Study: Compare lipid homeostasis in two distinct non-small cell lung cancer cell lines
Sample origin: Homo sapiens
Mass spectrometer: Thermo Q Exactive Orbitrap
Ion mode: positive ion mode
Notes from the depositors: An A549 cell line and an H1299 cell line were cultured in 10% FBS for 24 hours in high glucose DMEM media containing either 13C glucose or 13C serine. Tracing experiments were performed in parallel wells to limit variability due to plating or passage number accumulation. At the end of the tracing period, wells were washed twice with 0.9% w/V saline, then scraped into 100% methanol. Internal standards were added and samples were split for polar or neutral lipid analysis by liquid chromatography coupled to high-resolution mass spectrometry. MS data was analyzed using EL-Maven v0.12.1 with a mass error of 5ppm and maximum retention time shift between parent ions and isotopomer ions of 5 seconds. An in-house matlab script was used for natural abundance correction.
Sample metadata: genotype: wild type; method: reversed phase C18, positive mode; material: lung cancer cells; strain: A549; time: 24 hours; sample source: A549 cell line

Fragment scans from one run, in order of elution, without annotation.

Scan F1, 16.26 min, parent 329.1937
|Ion m/z|Int.|
|:---|:---|
|85.948|5|
|98.984|100|
|154.966|7|
|174.992|9|
|183.062|16|
|197.078|10|
|255.119|16|

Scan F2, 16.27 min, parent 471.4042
|Ion m/z|Int.|
|:---|:---|
|81.053|4|
|121.140|4|
|121.954|4|
|151.024|19|
|153.039|46|
|167.019|36|
|169.034|80|
|171.014|8|
|180.152|4|
|185.029|100|
|235.118|4|
|237.133|39|
|253.127|6|
|348.252|4|
|405.323|25|

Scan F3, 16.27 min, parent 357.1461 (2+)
|Ion m/z|Int.|
|:---|:---|
|54.428|2|
|61.010|8|
|61.038|2|
|75.026|4|
|77.005|20|
|79.021|7|
|93.036|4|
|95.016|100|
|105.037|6|
|117.073|7|
|123.528|2|
|131.089|4|
|178.529|2|
|199.548|3|
|208.229|3|
|209.077|6|
|258.724|3|
|272.896|3|
|357.148|35|

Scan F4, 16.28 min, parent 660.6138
|Ion m/z|Int.|
|:---|:---|
|66.090|2|
|67.010|3|
|91.999|4|
|153.002|18|
|155.018|17|
|171.014|100|
|172.004|3|
|188.863|3|
|391.305|30|
|643.588|22|

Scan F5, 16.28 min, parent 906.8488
|Ion m/z|Int.|
|:---|:---|
|81.070|42|
|83.086|39|
|95.085|88|
|97.101|68|
|97.912|30|
|109.102|35|
|149.131|37|
|152.193|34|
|184.072|44|
|272.873|35|
|376.958|49|
|402.973|40|
|502.296|41|
|577.519|48|
|579.533|42|
|605.546|100|
|607.560|51|
|789.829|36|
|856.772|45|

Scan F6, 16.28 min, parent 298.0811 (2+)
|Ion m/z|Int.|
|:---|:---|
|73.047|2|
|91.057|2|
|225.042|1|
|226.043|2|
|266.021|3|
|267.998|4|
|282.051|8|
|283.031|2|
|284.030|20|
|300.062|100|

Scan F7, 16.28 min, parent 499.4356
|Ion m/z|Int.|
|:---|:---|
|59.052|1|
|137.008|3|
|153.003|18|
|155.019|20|
|171.014|100|
|221.102|4|
|223.118|5|
|239.112|18|
|336.246|3|
|391.303|12|
|467.957|2|
|475.400|10|

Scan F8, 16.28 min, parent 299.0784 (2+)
|Ion m/z|Int.|
|:---|:---|
|62.982|1|
|73.047|2|
|80.947|1|
|91.057|2|
|135.003|2|
|143.911|1|
|150.580|1|
|227.040|2|
|241.453|1|
|267.015|1|
|268.996|4|
|281.057|1|
|283.048|9|
|285.027|19|
|301.059|100|

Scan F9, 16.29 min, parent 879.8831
|Ion m/z|Int.|
|:---|:---|
|81.070|52|
|91.991|88|
|138.967|48|
|266.789|61|
|580.600|69|
|592.564|100|
|594.574|94|
|606.616|60|

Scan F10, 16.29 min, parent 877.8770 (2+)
|Ion m/z|Int.|
|:---|:---|
|66.821|36|
|79.072|38|
|80.356|43|
|90.759|46|
|94.539|54|
|135.019|44|
|154.872|46|
|184.073|52|
|214.133|44|
|268.249|48|
|304.034|50|
|578.590|100|
|592.567|88|
|594.572|76|
|698.674|58|
|709.157|54|

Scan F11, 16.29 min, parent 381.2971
|Ion m/z|Int.|
|:---|:---|
|67.054|13|
|109.976|15|
|127.884|20|
|149.015|18|
|159.079|22|
|356.724|20|
|381.292|100|

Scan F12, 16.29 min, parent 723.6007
|Ion m/z|Int.|
|:---|:---|
|52.001|8|
|91.992|10|
|270.337|10|
|720.860|13|
|723.601|100|

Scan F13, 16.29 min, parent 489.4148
|Ion m/z|Int.|
|:---|:---|
|54.912|73|
|65.646|67|
|89.826|75|
|99.288|71|
|112.447|77|
|113.185|98|
|164.637|74|
|166.385|94|
|289.960|100|

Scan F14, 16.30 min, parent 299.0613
|Ion m/z|Int.|
|:---|:---|
|51.915|4|
|62.982|7|
|73.047|8|
|91.057|18|
|114.109|7|
|135.002|9|
|227.039|11|
|267.018|12|
|268.996|19|
|281.053|8|
|283.049|54|
|285.028|100|
|299.061|21|

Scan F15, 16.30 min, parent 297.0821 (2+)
|Ion m/z|Int.|
|:---|:---|
|73.047|2|
|91.057|3|
|225.042|2|
|265.019|2|
|266.999|4|
|281.050|10|
|283.030|19|
|299.061|100|

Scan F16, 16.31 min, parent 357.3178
|Ion m/z|Int.|
|:---|:---|
|61.010|7|
|75.026|4|
|77.005|18|
|79.021|8|
|93.037|3|
|95.016|100|
|105.037|6|
|117.072|6|
|120.936|3|
|123.041|4|
|131.088|4|
|141.980|2|
|209.078|8|
|215.772|2|
|336.866|3|

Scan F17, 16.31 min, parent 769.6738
|Ion m/z|Int.|
|:---|:---|
|91.992|57|
|198.990|28|
|213.007|58|
|214.986|75|
|229.002|100|
|232.997|42|
|247.012|49|
|323.363|27|

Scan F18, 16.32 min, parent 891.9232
|Ion m/z|Int.|
|:---|:---|
|84.980|45|
|91.992|82|
|121.149|50|
|184.073|100|
|333.071|54|
|604.602|69|
|804.617|61|

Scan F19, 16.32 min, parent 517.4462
|Ion m/z|Int.|
|:---|:---|
|60.903|64|
|80.947|69|
|171.013|100|
|343.134|90|
|355.135|89|

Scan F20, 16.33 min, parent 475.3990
|Ion m/z|Int.|
|:---|:---|
|62.070|29|
|64.977|78|
|124.165|31|
|171.014|100|
|214.898|38|
|272.748|34|
|344.765|38|
|356.200|36|

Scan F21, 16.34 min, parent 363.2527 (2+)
|Ion m/z|Int.|
|:---|:---|
|55.446|1|
|57.070|90|
|63.653|1|
|71.085|2|
|84.757|1|
|91.998|3|
|99.117|3|
|148.744|1|
|149.023|100|
|154.266|2|
|167.033|3|
|174.451|2|
|222.451|1|
|240.263|2|
|323.602|2|
|388.093|2|

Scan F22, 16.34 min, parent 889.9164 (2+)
|Ion m/z|Int.|
|:---|:---|
|73.030|57|
|84.072|58|
|85.473|59|
|88.998|73|
|91.058|73|
|91.618|69|
|101.474|70|
|111.243|65|
|119.620|61|
|148.008|65|
|183.109|66|
|184.073|100|
|223.306|71|
|307.033|65|
|566.273|71|

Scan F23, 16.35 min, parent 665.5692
|Ion m/z|Int.|
|:---|:---|
|71.891|16|
|100.112|77|
|364.354|32|
|366.370|33|
|381.384|89|
|383.398|100|
|454.869|21|
|508.291|22|
|570.807|24|
|647.641|52|
|665.565|60|

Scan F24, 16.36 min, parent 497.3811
|Ion m/z|Int.|
|:---|:---|
|60.025|22|
|80.948|28|
|126.025|26|
|155.080|27|
|167.189|27|
|355.233|28|
|366.014|27|
|497.378|100|

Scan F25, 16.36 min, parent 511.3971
|Ion m/z|Int.|
|:---|:---|
|93.924|81|
|162.178|76|
|184.120|85|
|314.991|91|
|337.241|82|
|350.159|87|
|469.484|100|

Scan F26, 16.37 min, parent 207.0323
|Ion m/z|Int.|
|:---|:---|
|60.056|100|
|64.977|58|
|95.085|76|
|207.033|70|

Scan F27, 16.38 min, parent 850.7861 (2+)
|Ion m/z|Int.|
|:---|:---|
|60.944|19|
|71.086|39|
|81.070|37|
|83.085|30|
|91.998|54|
|95.085|68|
|99.939|22|
|110.210|22|
|120.915|28|
|125.949|23|
|159.985|21|
|171.059|23|
|261.240|22|
|332.613|27|
|350.390|24|
|551.498|64|
|577.518|100|
|659.986|30|

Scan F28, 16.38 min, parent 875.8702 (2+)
|Ion m/z|Int.|
|:---|:---|
|61.747|68|
|66.461|69|
|67.943|68|
|71.376|76|
|73.065|67|
|75.099|80|
|75.297|71|
|77.393|71|
|96.440|84|
|118.897|82|
|123.117|89|
|142.323|75|
|145.103|79|
|184.073|86|
|314.030|91|
|327.313|100|
|576.582|94|
|590.557|98|
|603.091|88|

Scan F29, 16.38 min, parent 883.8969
|Ion m/z|Int.|
|:---|:---|
|64.922|88|
|184.073|100|
|246.881|90|
|403.014|84|
|417.309|96|
|489.060|99|
|684.109|94|

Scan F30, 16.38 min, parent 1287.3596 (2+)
|Ion m/z|Int.|
|:---|:---|
|225.042|17|
|239.095|16|
|281.051|13|
|285.009|86|
|286.009|30|
|299.062|69|
|300.061|30|
|349.854|12|
|355.069|91|
|356.070|48|
|357.067|21|
|359.027|100|
|360.028|28|
|429.083|14|
|752.498|18|
|820.542|16|
|1106.151|17|
|1186.321|19|
|1742.701|21|
